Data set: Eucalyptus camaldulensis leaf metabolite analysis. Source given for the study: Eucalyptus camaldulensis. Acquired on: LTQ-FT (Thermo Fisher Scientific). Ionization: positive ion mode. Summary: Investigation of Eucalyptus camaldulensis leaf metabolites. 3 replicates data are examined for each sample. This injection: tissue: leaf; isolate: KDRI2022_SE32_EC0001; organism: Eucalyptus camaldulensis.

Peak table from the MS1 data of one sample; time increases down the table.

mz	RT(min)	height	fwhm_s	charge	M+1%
609.232	36.96	2.2e4	6	1	49
610.309	36.96	1.9e4	18	-	-
810.401	36.96	1.9e4	11	-	-
478.266	36.96	1.6e4	13	-	-
810.874	36.96	1.5e4	21	-	-
483.221	36.96	1.5e4	8	-	-
497.276	36.96	1.4e4	10	-	-
541.226	36.96	1.4e4	6	-	-
843.457	36.96	1.4e4	29	-	-
536.271	36.96	1.1e4	10	-	-
617.318	36.98	5.1e4	21	1	32
311.149	36.98	2.4e4	8	-	-
625.157	37.00	4.1e4	9	-	-
599.214	37.00	1.7e4	9	-	-
552.375	37.00	1.5e4	16	-	-
540.613	37.00	1.4e4	29	-	-
497.193	37.00	1.1e4	12	-	-
540.281	37.03	4.1e4	7	-	-
545.237	37.03	3.8e4	7	-	-
514.211	37.03	1.1e4	9	-	-
679.258	37.10	5.4e4	6	-	-
239.128	37.10	4.5e4	12	-	-
744.309	37.10	2.1e4	15	-	-
511.276	37.10	1.8e4	13	-	-
575.211	37.10	1.5e4	15	-	-
639.274	37.10	1.1e4	8	-	-
625.248	37.12	7.4e4	9	-	-
674.303	37.12	6.5e4	10	-	-
620.292	37.12	5.9e4	8	-	-
657.276	37.12	4.2e4	8	-	-
631.203	37.12	3.4e4	8	-	-
557.330	37.12	3.4e4	26	1	30
481.171	37.12	2.8e4	21	-	-
565.213	37.12	2.2e4	6	-	-
639.268	37.12	1.7e4	16	-	-
495.223	37.12	1.7e4	6	-	-
635.198	37.12	1.3e4	8	-	-
649.214	37.15	2.1e4	9	-	-
380.033	37.17	7.1e4	11	-	-
236.184	37.17	2.7e4	10	-	-
727.283	37.17	1.1e4	8	-	-
579.279	37.17	1.1e4	7	-	-
311.149	37.20	7.1e4	7	-	-
535.218	37.20	7.0e4	9	1	37
553.229	37.20	6.7e4	10	1	29
891.386	37.20	6.2e4	8	-	-
886.431	37.20	5.9e4	7	-	-
1009.525	37.20	5.8e4	6	-	-
377.042	37.20	4.0e4	23	-	-
1113.542	37.20	3.1e4	7	-	-
524.239	37.20	2.1e4	6	-	-
535.349	37.20	1.9e4	27	-	-
611.232	37.22	3.3e4	11	1	33
606.277	37.22	2.5e4	9	-	-
461.236	37.25	5.7e4	10	1	22
851.410	37.25	3.9e4	9	-	-
811.923	37.25	1.2e4	11	-	-
758.325	37.27	4.6e4	6	-	-
529.336	37.27	1.5e4	10	-	-
579.244	37.30	6.5e4	8	-	-
556.240	37.30	4.6e4	6	-	-
236.184	37.30	3.2e4	15	-	-
561.195	37.30	2.8e4	6	-	-
610.213	37.30	1.6e4	30	-	-
609.266	37.30	1.5e4	39	-	-
380.022	37.30	1.4e4	62	-	-
1129.479	37.32	2.7e4	7	1	69
531.151	37.32	1.9e4	7	-	-
522.194	37.35	5.6e4	9	-	-
260.600	37.35	4.9e4	10	-	-
682.309	37.35	3.0e4	10	-	-
687.264	37.35	2.2e4	10	-	-
499.182	37.35	1.5e4	7	-	-
670.438	37.35	1.0e4	17	-	-
551.284	37.37	5.4e4	7	-	-
1041.324	37.37	4.5e4	7	-	-
1185.479	37.37	4.0e4	7	-	-
359.755	37.37	2.1e4	21	-	-
543.163	37.37	1.1e4	7	-	-
329.160	37.39	7.7e4	4	-	-
495.260	37.39	6.4e4	12	1	28
643.372	37.39	5.9e4	6	-	-
536.210	37.39	3.0e4	8	-	-
1050.496	37.39	2.9e4	6	-	-
521.156	37.39	2.6e4	17	-	-
359.747	37.39	1.6e4	26	-	-
539.629	37.39	1.3e4	20	-	-
1047.440	37.42	3.8e4	8	1	47
347.162	37.42	1.8e4	8	-	-
1034.442	37.42	1.1e4	10	-	-
657.313	37.45	6.3e4	9	-	-
805.332	37.45	5.9e4	11	1	68
532.244	37.45	5.1e4	7	-	-
513.252	37.45	4.5e4	10	1	22
513.280	37.45	3.0e4	10	-	-
823.415	37.45	1.9e4	7	-	-
621.292	37.45	1.5e4	11	-	-
530.289	37.48	7.7e4	11	-	-
380.033	37.48	7.7e4	20	1	18
1121.549	37.48	3.1e4	11	1	60
535.241	37.48	2.9e4	16	-	-
619.261	37.48	2.9e4	11	-	-
530.315	37.48	2.3e4	14	-	-
330.163	37.48	2.1e4	7	-	-
249.206	37.48	1.8e4	52	-	-
329.152	37.48	1.4e4	9	-	-
701.244	37.51	4.7e4	8	1	29
704.294	37.51	2.6e4	8	1	44
709.249	37.51	1.8e4	10	-	-
497.185	37.51	1.5e4	8	-	-
679.261	37.54	3.9e4	10	-	-
641.243	37.54	2.8e4	10	-	-
696.288	37.54	2.1e4	10	-	-
655.276	37.54	1.9e4	8	-	-
555.315	37.57	2.9e4	21	-	-
507.354	37.57	1.9e4	10	-	-
461.237	37.61	6.6e4	9	-	-
456.281	37.61	4.1e4	7	-	-
587.250	37.61	2.4e4	7	-	-
769.365	37.61	2.1e4	13	-	-
640.306	37.61	1.7e4	15	-	-
656.330	37.64	5.1e4	7	-	-
727.283	37.64	3.2e4	7	-	-
539.250	37.64	2.4e4	8	-	-
533.273	37.64	2.2e4	7	-	-
237.112	37.64	1.8e4	10	-	-
764.409	37.64	1.6e4	19	-	-
528.318	37.64	1.6e4	7	-	-
565.229	37.64	1.4e4	15	-	-
632.329	37.66	2.4e4	34	1	35
637.190	37.70	6.0e4	8	-	-
697.342	37.70	6.0e4	8	-	-
692.387	37.70	5.0e4	8	-	-
639.339	37.70	4.5e4	8	-	-
606.277	37.70	2.1e4	6	-	-
611.232	37.70	1.9e4	12	-	-
308.002	37.74	3.9e4	15	-	-
583.244	37.74	2.5e4	9	-	-
481.280	37.78	5.3e4	11	-	-
729.369	37.78	4.2e4	9	-	-
724.413	37.78	2.7e4	11	-	-
543.221	37.78	2.2e4	16	-	-
499.306	37.78	1.9e4	9	-	-
709.272	37.78	1.5e4	13	-	-
744.271	37.78	1.3e4	13	-	-
504.318	37.82	7.0e4	12	-	-
509.273	37.82	6.3e4	12	1	28
744.309	37.82	5.7e4	11	1	32
487.291	37.82	3.6e4	12	-	-
511.218	37.82	3.4e4	7	-	-
538.266	37.82	3.1e4	14	1	29
561.234	37.82	2.1e4	14	-	-
749.264	37.82	1.4e4	20	-	-
655.276	37.82	1.2e4	10	-	-
637.285	37.89	6.4e4	38	1	30
425.251	37.89	6.1e4	7	-	-
659.273	37.89	3.8e4	10	1	29
843.457	37.89	1.6e4	64	-	-
615.303	37.89	1.2e4	20	-	-
420.296	37.91	4.3e4	7	-	-
674.304	37.91	2.2e4	5	-	-
758.326	37.91	1.6e4	25	-	-
592.298	37.91	1.3e4	7	-	-
559.314	37.91	1.3e4	25	-	-
701.244	37.91	1.2e4	6	-	-
769.365	37.91	1.2e4	17	-	-
723.288	37.94	1.4e4	14	-	-
628.325	37.94	1.1e4	10	-	-
333.131	37.97	2.5e4	8	-	-
223.097	37.97	1.7e4	7	-	-
541.226	37.97	1.1e4	8	-	-
385.150	37.99	7.5e4	8	1	19
810.902	38.02	1.6e4	60	-	-
727.284	38.02	1.4e4	13	-	-
475.252	38.02	1.2e4	13	-	-
575.211	38.05	1.9e4	10	-	-
710.434	38.05	1.9e4	8	-	-
271.188	38.05	1.7e4	73	-	-
308.001	38.08	6.2e4	61	-	-
497.239	38.08	5.1e4	7	-	-
235.177	38.08	4.7e4	31	-	-
378.025	38.08	2.9e4	51	-	-
553.229	38.08	2.6e4	10	-	-
533.273	38.08	2.4e4	7	-	-
570.256	38.08	2.0e4	8	-	-
528.318	38.08	1.6e4	8	-	-
479.228	38.11	1.6e4	8	-	-
506.297	38.11	1.5e4	10	-	-
567.354	38.11	1.4e4	17	-	-
607.347	38.13	3.3e4	22	1	42
1119.730	38.13	2.2e4	142	-	-
609.272	38.13	1.4e4	26	-	-
795.310	38.16	1.4e4	10	1	48
602.391	38.19	5.7e4	14	1	42
1129.478	38.22	4.5e4	9	1	80
522.193	38.22	4.2e4	12	-	-
605.155	38.22	4.1e4	9	-	-
260.600	38.22	3.6e4	8	-	-
249.206	38.22	1.4e4	16	-	-
359.748	38.25	1.5e4	9	-	-
704.329	38.28	4.9e4	10	1	33
1055.416	38.28	4.7e4	8	1	50
661.284	38.28	3.2e4	10	1	50
709.285	38.28	3.0e4	12	1	42
713.302	38.28	2.9e4	10	1	29
708.347	38.28	2.2e4	6	-	-
656.329	38.28	2.1e4	12	-	-
669.292	38.28	1.9e4	8	-	-
639.302	38.28	1.5e4	24	-	-
558.291	38.28	1.2e4	12	-	-
521.191	38.30	5.5e4	9	-	-
557.200	38.30	4.8e4	9	-	-
655.334	38.30	4.0e4	8	-	-
517.208	38.30	3.0e4	10	-	-
673.345	38.30	2.3e4	8	-	-
1077.397	38.30	1.5e4	6	-	-
521.173	38.30	1.4e4	12	-	-
530.297	38.33	7.2e4	9	1	22
745.363	38.33	5.7e4	11	1	38
535.252	38.33	4.8e4	9	-	-
740.408	38.33	4.5e4	12	-	-
568.313	38.33	3.3e4	7	-	-
535.210	38.33	3.0e4	9	-	-
573.268	38.33	2.6e4	15	-	-
635.269	38.33	2.2e4	11	-	-
625.361	38.33	1.6e4	9	-	-
237.112	38.33	1.1e4	7	-	-
541.265	38.33	1.1e4	46	-	-
781.294	38.36	1.8e4	12	-	-
641.316	38.36	1.3e4	10	-	-
631.193	38.39	1.2e4	9	-	-
549.234	38.39	1.1e4	9	-	-
581.261	38.43	1.3e4	9	-	-
380.034	38.45	7.5e4	12	-	-
643.263	38.45	2.5e4	8	-	-
479.186	38.45	1.4e4	18	-	-
609.219	38.53	2.2e4	8	-	-
626.245	38.53	2.1e4	8	-	-
1013.369	38.53	1.4e4	10	-	-
538.266	38.53	1.3e4	18	-	-
378.031	38.53	1.2e4	12	-	-
811.405	38.56	1.3e4	12	-	-
744.310	38.58	1.1e4	7	-	-
457.207	38.60	6.0e4	7	1	25
643.278	38.60	5.8e4	7	1	37
309.998	38.60	5.6e4	15	-	-
859.396	38.60	4.0e4	15	-	-
854.441	38.60	3.9e4	17	1	43
545.239	38.60	3.8e4	7	1	33
935.391	38.60	2.8e4	7	1	62
1125.495	38.60	2.8e4	6	-	-
547.218	38.60	1.7e4	6	-	-
474.218	38.60	1.7e4	9	-	-
819.404	38.60	1.5e4	7	-	-
1123.725	38.60	1.3e4	115	-	-
359.749	38.60	1.2e4	20	-	-
619.295	38.60	1.1e4	17	-	-
295.154	38.63	2.7e4	7	-	-
860.400	38.70	1.3e4	18	-	-
565.265	38.70	1.3e4	13	-	-
877.352	38.73	7.0e4	8	1	48
645.293	38.73	5.7e4	8	1	37
633.294	38.73	2.5e4	8	-	-
643.371	38.73	2.3e4	12	1	36
756.403	38.73	2.1e4	13	-	-
733.309	38.73	2.0e4	13	-	-
917.344	38.73	1.8e4	10	-	-
761.359	38.73	1.7e4	15	-	-
585.198	38.73	1.5e4	6	-	-
439.357	38.73	1.2e4	12	-	-
249.206	38.73	1.1e4	47	-	-
236.184	38.76	3.6e4	53	-	-
895.363	38.76	2.5e4	8	1	55
877.298	38.76	1.3e4	7	-	-
508.218	38.78	2.1e4	10	-	-
255.196	38.78	1.9e4	9	-	-
513.174	38.78	1.7e4	10	-	-
689.339	38.78	1.6e4	9	-	-
500.293	38.78	1.3e4	13	-	-
811.403	38.78	1.2e4	18	-	-
623.305	38.82	7.3e4	21	1	25
591.279	38.82	5.4e4	9	-	-
671.329	38.82	4.7e4	10	1	33
309.998	38.82	4.6e4	16	-	-
724.341	38.82	3.1e4	9	1	35
729.295	38.82	2.0e4	9	-	-
813.427	38.82	1.6e4	13	-	-
729.318	38.82	1.6e4	7	-	-
516.299	38.82	1.3e4	15	-	-
653.318	38.82	1.2e4	9	-	-
219.174	38.82	1.1e4	7	-	-
715.261	38.85	3.4e4	8	1	37
586.323	38.85	2.9e4	10	-	-
569.297	38.85	1.2e4	8	-	-
631.278	38.88	6.8e4	18	1	34
808.472	38.88	1.5e4	15	-	-
237.185	38.88	1.5e4	9	-	-
690.371	38.88	1.4e4	19	-	-
695.327	38.88	1.4e4	24	-	-
481.281	38.88	1.3e4	6	-	-
601.323	38.90	5.7e4	19	1	35
668.329	38.90	3.0e4	10	1	23
643.263	38.90	2.9e4	11	-	-
651.303	38.90	2.7e4	7	1	41
543.209	38.90	2.1e4	6	-	-
565.190	38.90	2.0e4	7	-	-
629.284	38.90	1.6e4	7	-	-
618.350	38.93	2.0e4	28	-	-
673.285	38.93	1.8e4	7	-	-
775.463	38.93	1.2e4	9	-	-
309.998	38.95	4.7e4	9	1	19
271.188	38.95	1.2e4	9	-	-
552.282	38.97	4.8e4	9	1	35
272.222	38.97	3.9e4	9	1	14
318.204	38.97	2.9e4	10	-	-
557.237	38.97	2.5e4	7	-	-
378.119	38.97	1.5e4	9	-	-
652.356	38.97	1.4e4	11	-	-
277.180	38.97	1.3e4	4	-	-
717.314	38.97	1.3e4	7	-	-
255.191	38.97	1.2e4	14	-	-
237.185	39.00	2.7e4	9	-	-
277.172	39.00	2.4e4	10	1	20
783.309	39.00	1.7e4	6	-	-
277.175	39.00	1.6e4	7	-	-
610.274	39.00	1.0e4	26	-	-
673.182	39.02	1.3e4	8	-	-
377.042	39.05	3.3e4	21	-	-
552.251	39.05	1.7e4	8	-	-
1013.369	39.08	1.9e4	8	-	-
811.922	39.08	1.7e4	96	-	-
573.232	39.11	5.2e4	9	1	34
568.276	39.11	4.1e4	8	-	-
539.249	39.11	1.9e4	8	1	35
380.022	39.13	1.2e4	65	-	-
667.275	39.16	7.6e4	9	1	39
613.267	39.16	1.3e4	7	-	-
560.235	39.18	3.7e4	8	1	25
645.282	39.18	3.0e4	11	1	48
602.391	39.18	1.7e4	11	-	-
662.320	39.18	1.3e4	9	-	-
607.266	39.18	1.1e4	109	-	-
308.001	39.21	6.0e4	49	1	15
377.042	39.21	3.7e4	9	1	13
687.230	39.21	3.4e4	12	1	44
557.200	39.21	3.0e4	13	1	28
565.190	39.21	2.8e4	9	-	-
311.995	39.21	2.3e4	134	-	-
271.188	39.21	1.7e4	16	-	-
543.208	39.21	1.6e4	6	-	-
843.457	39.21	1.4e4	18	1	34
439.358	39.21	1.1e4	63	-	-
380.034	39.26	6.9e4	13	-	-
829.422	39.26	1.2e4	16	-	-
235.183	39.29	2.0e4	10	-	-
824.467	39.29	1.4e4	16	-	-
629.392	39.31	3.2e4	10	1	48
594.219	39.31	1.1e4	10	-	-
711.321	39.34	2.1e4	25	-	-
624.308	39.34	1.6e4	14	-	-
535.289	39.37	2.6e4	12	-	-
706.366	39.37	2.3e4	23	1	38
530.333	39.37	2.0e4	12	-	-
568.312	39.37	1.7e4	15	-	-
551.286	39.37	1.6e4	17	1	48
621.289	39.39	1.6e4	23	-	-
667.331	39.48	2.9e4	10	1	36
662.376	39.48	2.3e4	12	-	-
387.217	39.48	2.2e4	9	-	-
571.216	39.48	2.1e4	9	-	-
597.254	39.48	1.3e4	14	-	-
563.249	39.54	4.1e4	11	1	26
357.134	39.54	1.3e4	7	-	-
469.354	39.57	2.5e4	86	-	-
236.185	39.57	2.3e4	8	-	-
539.250	39.60	2.8e4	10	-	-
1194.588	39.60	2.6e4	12	1	72
565.265	39.60	1.3e4	19	-	-
810.902	39.62	1.8e4	64	-	-
251.128	39.65	1.1e4	8	-	-
380.034	39.68	7.1e4	15	-	-
236.184	39.68	3.0e4	23	-	-
379.039	39.68	2.9e4	23	-	-
643.277	39.68	2.3e4	10	-	-
629.392	39.71	5.5e4	10	1	39
540.613	39.71	2.7e4	113	-	-
810.372	39.71	2.6e4	136	2	74
810.401	39.71	2.4e4	134	1	42
673.288	39.71	1.9e4	10	-	-
315.199	39.71	1.1e4	8	-	-
675.304	39.81	1.4e4	8	-	-
609.256	39.84	2.7e4	165	-	-
540.947	39.84	2.0e4	26	-	-
611.288	39.84	1.8e4	160	-	-
621.289	39.87	3.3e4	16	1	26
1126.692	39.87	1.1e4	95	-	-
235.177	39.90	4.2e4	25	-	-
1210.582	39.90	1.9e4	10	1	55
1194.587	39.92	3.7e4	11	1	45
377.042	39.92	3.6e4	18	-	-
